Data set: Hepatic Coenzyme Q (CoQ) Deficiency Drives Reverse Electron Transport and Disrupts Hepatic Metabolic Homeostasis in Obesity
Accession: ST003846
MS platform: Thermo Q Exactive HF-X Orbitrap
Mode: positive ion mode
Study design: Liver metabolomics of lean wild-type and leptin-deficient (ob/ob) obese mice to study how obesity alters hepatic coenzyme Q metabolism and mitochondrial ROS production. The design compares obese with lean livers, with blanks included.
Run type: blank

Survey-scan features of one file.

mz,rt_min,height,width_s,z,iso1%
310.904,6.35,1.2e5,243,-,-
326.935,6.38,7.3e4,111,-,-
237.911,6.40,1.4e5,174,-,-
386.890,6.40,4.9e4,96,-,-
344.880,6.42,4.6e4,97,-,-
198.989,6.44,3.0e5,18,-,-
162.113,6.44,1.5e5,5,-,-
233.915,6.51,6.9e5,179,-,-
212.897,6.51,7.1e4,163,-,-
145.979,6.51,5.8e4,124,-,-
265.887,6.51,5.4e4,57,-,-
240.181,6.51,4.5e4,96,-,-
144.982,6.53,7.5e6,172,1,4
235.913,6.53,6.5e5,171,-,-
123.965,6.53,2.8e5,174,-,-
350.897,6.58,5.8e4,245,-,-
194.118,6.65,1.8e5,104,-,-
188.007,6.67,3.5e5,180,-,-
113.108,6.74,9.6e4,789,-,-
318.900,6.76,6.0e4,123,-,-
137.108,6.90,2.9e5,253,-,-
274.910,6.90,1.2e5,136,-,-
186.009,6.92,7.8e5,599,1,6
162.993,6.92,4.7e4,136,-,-
168.946,7.01,1.6e5,141,-,-
274.942,7.03,9.6e4,146,1,10
234.918,7.08,2.8e5,182,-,-
393.298,7.16,6.5e4,104,-,-
340.882,7.16,5.1e4,119,-,-
210.899,7.21,7.1e4,182,-,-
374.858,7.83,4.6e4,153,-,-
191.155,8.03,5.1e4,581,-,-
162.009,8.05,7.8e4,81,-,-
202.922,8.22,1.8e5,347,-,-
194.118,8.33,1.6e5,63,-,-
268.894,8.38,1.1e5,244,-,-
320.918,8.38,4.4e4,63,-,-
104.993,8.40,3.7e5,114,-,-
218.034,8.43,1.5e5,53,-,-
129.053,8.43,6.3e4,144,-,-
344.985,8.47,4.5e4,57,-,-
158.997,8.54,1.2e5,54,-,-
129.103,8.66,3.3e5,72,-,-
177.007,8.88,1.4e5,53,-,-
200.023,8.90,7.1e5,54,1,7
194.118,8.98,1.8e5,119,-,-
147.984,9.03,1.4e5,72,-,-
114.092,9.07,3.3e6,591,1,6
121.967,9.07,7.5e5,67,-,-
122.082,9.07,7.1e5,166,-,-
88.076,9.07,6.4e5,283,-,-
100.113,9.07,3.9e5,234,-,-
123.965,9.07,3.4e5,141,-,-
145.986,9.07,3.0e5,76,-,-
104.071,9.09,1.3e5,163,-,-
164.921,9.16,1.4e5,14,-,-
142.939,9.16,7.3e4,15,-,-
151.097,9.59,1.6e6,283,-,-
120.081,9.59,1.2e5,256,-,-
413.267,9.75,5.9e4,377,-,-
168.946,9.89,1.3e5,112,-,-
226.211,10.20,4.9e4,246,-,-
335.126,10.34,7.5e4,226,-,-
97.992,10.46,1.7e5,384,-,-
265.116,10.46,6.0e4,393,-,-
194.118,10.48,1.2e5,9,-,-
225.208,10.50,3.8e5,427,-,-
100.113,10.55,3.5e5,27,-,-
74.097,10.58,2.5e5,6,-,-
74.097,10.70,2.2e5,11,-,-
165.139,10.91,5.5e4,539,-,-
124.087,10.96,6.6e4,204,-,-
100.113,11.05,3.3e5,16,-,-
74.097,11.10,2.4e5,31,-,-
97.992,11.12,1.7e5,30,-,-
131.962,11.12,1.2e5,11,-,-
137.108,11.15,2.6e5,44,-,-
115.095,11.15,1.9e5,10,-,-
114.092,11.27,3.0e6,13,1,6
122.082,11.31,5.6e5,13,-,-
131.962,11.36,1.3e5,7,-,-
128.954,11.38,1.0e6,11,-,-
144.982,11.41,5.8e6,11,-,-
114.092,11.41,2.9e6,11,-,-
146.981,11.41,2.7e6,11,-,-
122.082,11.41,5.8e5,11,-,-
100.113,11.43,3.3e5,15,-,-
131.962,11.43,1.3e5,7,-,-
88.076,11.45,5.7e5,11,-,-
162.009,11.45,6.7e4,161,-,-
254.072,11.55,1.7e5,423,-,-
144.982,11.57,6.0e6,7,-,-
173.079,11.57,1.0e6,86,-,-
256.070,11.57,8.2e4,413,-,-
140.002,11.61,2.8e6,7,-,-
146.981,11.61,2.8e6,7,-,-
180.979,11.89,1.9e5,49,-,-
202.922,12.30,1.6e5,204,-,-
195.123,12.50,6.2e6,283,-,-
151.097,12.50,1.6e6,289,-,-
133.086,12.50,6.3e5,361,-,-
222.113,12.50,1.1e5,694,-,-
74.097,12.53,2.7e5,62,-,-
168.123,12.58,2.5e5,698,-,-
152.100,12.60,1.1e5,694,1,14
144.982,12.84,8.2e6,237,1,5
103.956,12.84,1.4e6,190,-,-
121.967,12.84,7.6e5,195,-,-
105.954,12.84,7.1e5,188,1,2
123.965,12.84,3.6e5,151,-,-
131.962,12.84,1.8e5,89,-,-
194.118,12.84,1.6e5,126,-,-
133.960,12.84,9.3e4,188,-,-
100.113,12.89,4.0e5,230,-,-
104.071,13.08,1.5e5,139,-,-
88.076,13.11,6.9e5,101,-,-
175.119,13.27,7.5e4,82,-,-
137.108,13.44,2.7e5,283,-,-
288.088,13.48,7.2e4,578,-,-
123.965,13.51,3.1e5,137,-,-
136.074,13.51,6.7e4,390,-,-
240.056,13.53,7.4e4,406,-,-
204.940,14.48,1.5e5,195,-,-
178.123,14.62,1.7e5,113,-,-
121.967,14.85,5.4e5,5,-,-
344.880,14.91,4.7e4,135,-,-
204.940,15.00,1.6e5,58,-,-
381.298,15.00,6.0e4,148,1,21
202.922,15.12,1.4e5,32,-,-
263.911,15.33,4.5e4,38,-,-
158.013,15.42,2.2e6,84,1,4
97.992,15.42,4.3e5,120,-,-
74.097,15.42,3.2e5,174,1,6
138.968,15.42,2.1e5,252,-,-
130.933,15.42,1.7e5,21,-,-
116.986,15.42,1.6e5,34,-,-
124.025,15.42,1.3e5,106,1,16
112.979,15.42,1.2e5,44,-,-
96.958,15.42,1.1e5,268,-,-
176.023,15.42,8.5e4,216,-,-
296.957,15.42,8.2e4,21,-,-
236.898,15.42,4.4e4,90,-,-
140.002,15.45,1.1e7,34,1,4
181.029,15.45,3.9e6,83,1,6
98.976,15.45,2.3e6,22,1,2
122.082,15.45,9.6e5,237,1,4
180.979,15.45,5.0e5,75,1,5
177.007,15.45,3.2e5,21,1,4
143.995,15.45,2.4e5,29,1,7
165.051,15.45,2.1e5,127,1,15
199.039,15.45,1.7e5,103,1,9
140.997,15.45,1.5e5,83,-,-
139.018,15.45,1.3e5,119,-,-
213.970,15.45,1.2e5,21,-,-
171.960,15.45,1.0e5,24,-,-
142.035,15.45,9.9e4,34,1,16
214.954,15.45,7.7e4,15,-,-
338.968,15.45,7.4e4,19,-,-
278.908,15.45,6.9e4,100,-,-
297.992,15.45,6.0e4,18,-,-
256.965,15.45,5.8e4,17,-,-
362.929,15.45,5.6e4,26,-,-
280.926,15.45,5.4e4,24,-,-
241.050,15.45,5.1e4,18,-,-
158.997,15.47,4.3e5,18,1,4
218.034,15.47,3.5e5,18,1,6
172.944,15.47,1.4e5,18,-,-
198.989,15.47,1.1e5,72,-,-
255.981,15.47,7.5e4,21,-,-
320.919,15.47,7.4e4,82,-,-
162.006,15.47,4.7e4,38,-,-
157.975,15.47,4.5e4,24,-,-
200.023,15.49,1.7e6,19,1,7
222.005,15.49,7.1e4,93,-,-
238.915,15.49,6.2e4,50,-,-
102.969,15.49,5.5e4,18,-,-
122.082,15.51,9.8e5,29,-,-
121.967,15.51,5.8e5,57,-,-
100.113,15.51,4.2e5,10,-,-
152.071,15.51,1.4e5,667,1,9
118.087,15.51,9.1e4,50,-,-
185.022,15.51,8.9e4,77,-,-
158.973,15.51,7.0e4,29,-,-
114.092,15.54,4.3e6,238,-,-
88.076,15.54,8.0e5,139,-,-
74.097,15.54,3.2e5,10,-,-
194.118,15.54,2.2e5,283,-,-
337.143,15.56,6.2e4,73,-,-
156.962,15.56,6.0e4,136,-,-
430.162,15.59,9.8e4,168,-,-
104.071,15.63,2.1e5,167,1,6
223.046,15.63,1.2e5,68,-,-
359.125,15.68,1.7e5,371,-,-
149.024,15.75,8.9e5,247,-,-
120.012,15.75,5.6e4,77,-,-
114.092,15.77,4.6e6,11,1,6
100.113,15.77,4.3e5,12,-,-
199.009,15.80,9.6e4,142,-,-
197.989,15.82,8.0e4,140,-,-
130.967,15.82,6.8e4,184,-,-
